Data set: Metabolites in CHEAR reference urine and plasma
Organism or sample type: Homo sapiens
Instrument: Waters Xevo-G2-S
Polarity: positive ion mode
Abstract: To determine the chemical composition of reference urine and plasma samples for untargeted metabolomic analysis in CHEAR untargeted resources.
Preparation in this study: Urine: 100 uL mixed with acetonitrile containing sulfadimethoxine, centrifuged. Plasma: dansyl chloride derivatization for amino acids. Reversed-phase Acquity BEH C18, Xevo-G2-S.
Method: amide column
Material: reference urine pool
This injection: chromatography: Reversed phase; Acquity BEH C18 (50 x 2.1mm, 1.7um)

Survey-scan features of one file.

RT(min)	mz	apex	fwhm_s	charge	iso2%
3.59	526.807	7.0e2	6	-	-
3.59	374.869	6.4e2	8	-	-
3.59	1066.659	6.1e2	5	-	-
3.59	330.895	6.1e2	6	-	-
3.59	494.812	5.4e2	5	-	-
3.59	520.836	5.2e2	5	-	-
3.59	380.874	5.1e2	7	-	-
3.59	446.888	5.1e2	10	-	-
3.59	840.684	3.9e2	6	-	-
3.59	458.848	2.9e2	8	-	-
3.61	488.834	9.8e2	10	-	-
3.61	862.708	9.4e2	8	-	-
3.61	540.822	8.4e2	4	-	-
3.61	118.062	8.3e2	7	-	-
3.61	578.797	7.9e2	7	-	-
3.61	556.842	6.6e2	4	-	-
3.61	720.783	5.9e2	6	-	-
3.61	878.685	3.6e2	5	-	-
3.61	862.658	3.6e2	5	-	-
3.61	494.827	3.5e2	8	-	-
3.63	652.778	1.0e3	9	-	-
3.63	334.864	9.7e2	6	-	-
3.63	374.853	8.3e2	12	-	-
3.63	594.820	7.8e2	9	-	-
3.63	698.755	7.8e2	4	-	-
3.63	562.814	7.7e2	7	-	-
3.63	283.127	7.6e2	13	-	-
3.63	930.694	5.8e2	6	-	-
3.63	630.767	5.6e2	9	-	-
3.63	1008.680	5.0e2	7	-	-
3.63	720.733	4.9e2	10	-	-
3.63	559.905	4.7e2	4	-	-
3.63	378.900	3.7e2	8	-	-
3.63	746.785	3.2e2	6	-	-
3.64	720.751	1.1e3	9	-	-
3.64	1060.688	8.9e2	12	-	-
3.64	294.935	8.1e2	9	-	-
3.64	458.864	7.4e2	8	-	-
3.64	940.749	6.9e2	18	-	-
3.64	1076.721	6.5e2	13	-	-
3.64	992.720	6.5e2	20	-	-
3.64	998.690	6.1e2	10	-	-
3.64	772.733	4.9e2	8	-	-
3.64	578.782	4.0e2	10	-	-
3.66	594.834	1.5e3	21	-	-
3.66	504.849	1.1e3	9	-	-
3.66	578.839	1.0e3	6	-	-
3.66	788.755	9.5e2	8	-	-
3.66	918.772	8.8e2	7	-	-
3.66	804.752	6.8e2	7	-	-
3.66	730.772	6.8e2	21	-	-
3.66	798.758	6.7e2	9	-	-
3.66	1134.696	5.4e2	12	-	-
3.66	798.820	5.2e2	11	-	-
3.66	824.786	4.8e2	6	-	-
3.66	940.716	4.6e2	7	-	-
3.66	998.655	3.6e2	7	-	-
3.66	624.825	3.6e2	6	-	-
3.68	1076.698	9.3e2	7	-	-
3.68	730.787	8.1e2	13	-	-
3.68	986.739	7.8e2	5	-	-
3.68	442.826	6.5e2	8	-	-
3.68	1196.698	5.1e2	6	-	-
3.68	584.785	4.4e2	10	-	-
3.68	814.795	4.1e2	7	-	-
3.69	526.852	1.3e3	18	-	-
3.69	850.781	1.3e3	8	-	-
3.69	442.859	1.1e3	11	-	-
3.69	934.789	7.6e2	7	-	-
3.69	866.789	6.9e2	8	-	-
3.69	844.804	6.0e2	8	-	-
3.69	832.811	3.7e2	8	-	-
3.69	281.996	2.2e2	9	-	-
3.71	737.842	7.3e2	6	-	-
3.71	1031.808	5.2e2	7	-	-
3.71	1034.736	4.1e2	11	-	-
3.71	921.814	3.2e2	7	-	-
3.73	459.943	1.4e3	8	-	-
3.73	533.887	1.3e3	7	-	-
3.73	708.817	9.4e2	6	-	-
3.73	465.906	8.8e2	5	-	-
3.73	391.953	8.2e2	6	-	-
3.73	640.818	8.1e2	9	-	-
3.73	811.804	5.3e2	12	-	-
3.73	255.095	5.0e2	8	-	-
3.73	1054.800	5.0e2	5	-	-
3.73	526.831	4.7e2	18	-	-
3.73	1070.738	4.1e2	6	-	-
3.73	992.809	3.9e2	7	-	-
3.73	759.825	3.4e2	6	-	-
3.75	142.942	1.0e3	8	-	-
3.75	459.960	6.7e2	6	-	-
3.75	986.752	5.8e2	10	-	-
3.75	873.825	4.8e2	9	-	-
3.75	974.773	3.7e2	13	-	-
3.75	821.791	3.6e2	8	-	-
3.77	838.831	1.1e3	16	-	-
3.77	798.795	8.8e2	21	-	-
3.77	1002.793	8.3e2	4	-	-
3.77	895.815	6.2e2	10	-	-
3.77	935.858	5.9e2	8	-	-
3.77	963.812	5.9e2	8	-	-
3.77	1015.765	5.9e2	8	-	-
3.77	884.818	4.8e2	6	-	-
3.77	879.780	4.7e2	9	-	-
3.77	941.839	4.3e2	7	-	-
3.77	912.762	4.2e2	11	-	-
3.77	941.786	4.0e2	10	-	-
3.77	963.778	3.5e2	14	-	-
3.78	566.913	1.6e3	9	-	-
3.78	294.941	1.4e3	13	-	-
3.78	640.842	1.4e3	18	-	-
3.78	572.840	1.3e3	20	-	-
3.78	838.844	1.2e3	8	-	-
3.78	782.812	9.2e2	16	-	-
3.78	634.906	8.9e2	17	-	-
3.78	850.761	8.6e2	7	-	-
3.78	974.837	8.1e2	6	-	-
3.78	912.818	8.1e2	13	-	-
3.78	730.815	7.7e2	18	-	-
3.78	1116.751	7.5e2	7	-	-
3.78	1144.716	6.8e2	11	-	-
3.78	934.803	6.4e2	5	-	-
3.78	1042.815	6.3e2	8	-	-
3.78	906.805	5.5e2	10	-	-
3.78	123.057	5.0e2	7	-	-
3.78	1077.787	4.0e2	11	-	-
3.78	294.927	3.9e2	19	-	-
3.78	934.741	3.8e2	7	-	-
3.78	1102.747	3.8e2	10	-	-
3.78	935.834	3.4e2	12	-	-
3.78	1134.773	3.4e2	7	-	-
3.78	866.843	3.1e2	11	-	-
3.78	1089.743	3.0e2	7	-	-
3.80	634.856	1.4e3	12	-	-
3.80	782.773	1.2e3	10	-	-
3.80	714.808	1.2e3	17	-	-
3.80	844.815	1.2e3	11	-	-
3.80	776.829	1.2e3	8	-	-
3.80	708.839	9.5e2	8	-	-
3.80	906.835	9.4e2	14	-	-
3.80	702.834	7.7e2	14	-	-
3.80	1054.752	7.5e2	10	-	-
3.80	504.838	7.5e2	11	-	-
3.80	838.876	7.0e2	11	-	-
3.80	770.821	6.9e2	8	-	-
3.80	866.757	6.2e2	6	-	-
3.80	1110.792	6.1e2	5	-	-
3.80	770.891	5.7e2	5	-	-
3.80	1054.712	5.3e2	19	-	-
3.80	510.807	5.1e2	12	-	-
3.80	1060.750	5.1e2	12	-	-
3.80	1083.780	5.0e2	10	-	-
3.80	947.784	4.7e2	11	-	-
3.80	1127.793	4.4e2	6	-	-
3.80	702.911	4.1e2	5	-	-
3.80	838.795	4.1e2	10	-	-
3.80	858.796	3.8e2	9	-	-
3.80	526.876	3.6e2	6	-	-
3.80	682.855	3.5e2	9	-	-
3.80	662.798	3.5e2	8	-	-
3.80	771.843	3.3e2	5	-	-
3.80	926.730	2.6e2	9	-	-
3.80	1057.809	2.3e2	8	-	-
3.82	708.829	1.6e3	9	-	-
3.82	714.778	1.4e3	8	-	-
3.82	510.828	1.2e3	15	-	-
3.82	912.783	1.1e3	12	-	-
3.82	90.975	8.2e2	16	-	-
3.82	1128.688	6.8e2	6	-	-
3.82	844.771	5.6e2	10	-	-
3.82	640.869	5.2e2	9	-	-
3.82	788.739	4.1e2	11	-	-
3.82	646.769	3.4e2	8	-	-
3.83	498.922	1.1e3	13	-	-
3.83	776.797	9.3e2	8	-	-
3.83	866.816	9.1e2	7	-	-
3.83	646.827	8.3e2	16	-	-
3.83	770.864	7.7e2	6	-	-
3.83	1009.824	5.2e2	7	-	-
3.85	368.874	1.2e3	9	-	-
3.85	934.774	1.1e3	9	-	-
3.85	442.846	1.0e3	16	-	-
3.85	720.763	5.0e2	9	-	-
3.85	488.873	4.6e2	9	-	-
3.85	804.765	3.2e2	7	-	-
3.85	520.833	3.0e2	10	-	-
3.85	584.785	3.0e2	7	-	-
3.87	420.861	1.4e3	12	-	-
3.87	924.732	5.9e2	8	-	-
3.87	562.826	4.7e2	6	-	-
3.87	488.833	3.7e2	14	-	-
3.88	282.117	1.3e3	8	-	-
3.88	230.123	6.8e2	12	-	-
3.88	284.877	6.6e2	8	-	-
3.88	274.046	5.2e2	6	-	-
3.88	1002.720	3.8e2	12	-	-
3.90	442.836	9.5e2	7	-	-
3.90	526.854	7.4e2	5	-	-
3.90	305.150	5.8e2	8	-	-
